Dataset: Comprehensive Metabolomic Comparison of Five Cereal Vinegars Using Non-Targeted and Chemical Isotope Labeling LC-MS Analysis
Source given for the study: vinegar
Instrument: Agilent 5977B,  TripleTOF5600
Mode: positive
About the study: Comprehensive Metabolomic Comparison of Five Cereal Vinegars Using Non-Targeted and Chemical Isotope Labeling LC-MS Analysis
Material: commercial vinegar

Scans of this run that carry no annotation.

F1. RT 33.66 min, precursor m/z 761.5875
strong (>30%): 548.335 547.337
medium (5-30%): 341.012 89.061

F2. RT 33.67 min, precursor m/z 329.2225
strong (>30%): 98.986
medium (5-30%): 329.222 217.091 174.993 104.969 80.974
weak (<5%): 207.040 176.997 152.056

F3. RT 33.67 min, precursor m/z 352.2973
strong (>30%): 352.294 282.153 199.027 82.991
medium (5-30%): 153.017 112.985 98.972 57.079
weak (<5%): 124.986 80.943 71.089

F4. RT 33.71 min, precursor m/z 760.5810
strong (>30%): 760.574
medium (5-30%): 547.350 547.327 89.062
weak (<5%): 743.532 503.120 281.050 265.159 177.106 133.094 133.087

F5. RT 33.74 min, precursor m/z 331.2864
strong (>30%): 313.283 98.980
medium (5-30%): 195.044 85.104 80.978

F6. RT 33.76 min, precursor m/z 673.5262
strong (>30%): 673.527
medium (5-30%): 460.279 459.285 459.266 133.085 89.057
weak (<5%): 656.495 416.265 221.136 178.114 177.112 133.094

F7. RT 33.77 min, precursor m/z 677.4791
strong (>30%): 677.475
medium (5-30%): 659.575

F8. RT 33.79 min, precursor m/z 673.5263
strong (>30%): 460.278 459.283
medium (5-30%): 483.672 459.254 177.114 175.096 133.083 89.061
weak (<5%): 265.164 133.093

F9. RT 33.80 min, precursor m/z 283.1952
strong (>30%): 172.863 135.111 127.052
medium (5-30%): 79.058 71.930 69.061

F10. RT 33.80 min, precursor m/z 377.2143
strong (>30%): 362.183 347.162
medium (5-30%): 362.202 346.167

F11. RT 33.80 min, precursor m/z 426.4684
strong (>30%): 366.195
medium (5-30%): 258.276

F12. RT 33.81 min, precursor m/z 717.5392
strong (>30%): 503.301 177.111 133.084
medium (5-30%): 89.059

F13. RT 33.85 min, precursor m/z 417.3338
strong (>30%): 313.090 296.066 295.081
medium (5-30%): 385.067 125.063 121.088

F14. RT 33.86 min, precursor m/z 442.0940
strong (>30%): 442.090
medium (5-30%): 386.098 385.105 385.086 329.100

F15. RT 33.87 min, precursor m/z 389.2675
strong (>30%): 356.073 268.001 266.993 250.961
medium (5-30%): 389.263 372.102 282.051 267.985 267.006 265.024 149.032 149.016 111.048 73.048

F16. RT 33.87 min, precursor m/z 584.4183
strong (>30%): 371.227
medium (5-30%): 584.413 371.200 353.197 283.174 177.116 133.086 89.060
weak (<5%): 584.422 370.045 327.211 327.197 265.164 221.140 149.023

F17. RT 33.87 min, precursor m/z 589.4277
strong (>30%): 589.423
medium (5-30%): 589.542 589.484 589.389
weak (<5%): 589.340

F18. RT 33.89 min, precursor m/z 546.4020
strong (>30%): 546.407
weak (<5%): 350.197

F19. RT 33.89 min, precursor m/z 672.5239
strong (>30%): 672.519 459.284
medium (5-30%): 631.283 459.306 415.250 371.229 221.135 197.228 177.110 133.086 89.060
weak (<5%): 309.189

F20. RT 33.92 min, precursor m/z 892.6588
strong (>30%): 892.646
medium (5-30%): 875.646 147.072 133.086
weak (<5%): 875.685 177.107 89.062

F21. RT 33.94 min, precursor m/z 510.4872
strong (>30%): 309.278 256.267 228.227
medium (5-30%): 309.256
weak (<5%): 55.054

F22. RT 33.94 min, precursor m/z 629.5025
strong (>30%): 629.495 416.260 415.248
medium (5-30%): 328.225 221.142 177.113 90.062
weak (<5%): 133.082 89.065

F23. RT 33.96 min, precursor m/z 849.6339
strong (>30%): 849.637
medium (5-30%): 832.638 832.597 285.288 133.085
weak (<5%): 177.107 89.062

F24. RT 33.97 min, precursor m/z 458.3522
strong (>30%): 385.096 315.182
medium (5-30%): 417.118

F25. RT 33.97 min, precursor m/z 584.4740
strong (>30%): 371.226
medium (5-30%): 567.454 567.425 177.113 133.085 89.061
weak (<5%): 283.160

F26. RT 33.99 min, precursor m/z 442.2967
strong (>30%): 385.112 385.090 357.099 328.102 285.150 163.109 102.128
medium (5-30%): 219.179 191.104 107.053

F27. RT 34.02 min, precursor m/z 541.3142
strong (>30%): 451.292 328.217 328.201 327.203 327.185 211.064 177.114 133.084 89.062
medium (5-30%): 328.188

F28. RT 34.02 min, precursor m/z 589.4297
strong (>30%): 589.424
weak (<5%): 138.904

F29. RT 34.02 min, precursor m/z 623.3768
strong (>30%): 623.386 477.315

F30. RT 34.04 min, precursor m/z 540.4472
strong (>30%): 540.442 327.200
medium (5-30%): 523.438 311.273 284.298 256.270 177.113 147.066 133.085 89.061
weak (<5%): 327.176 311.310 283.065
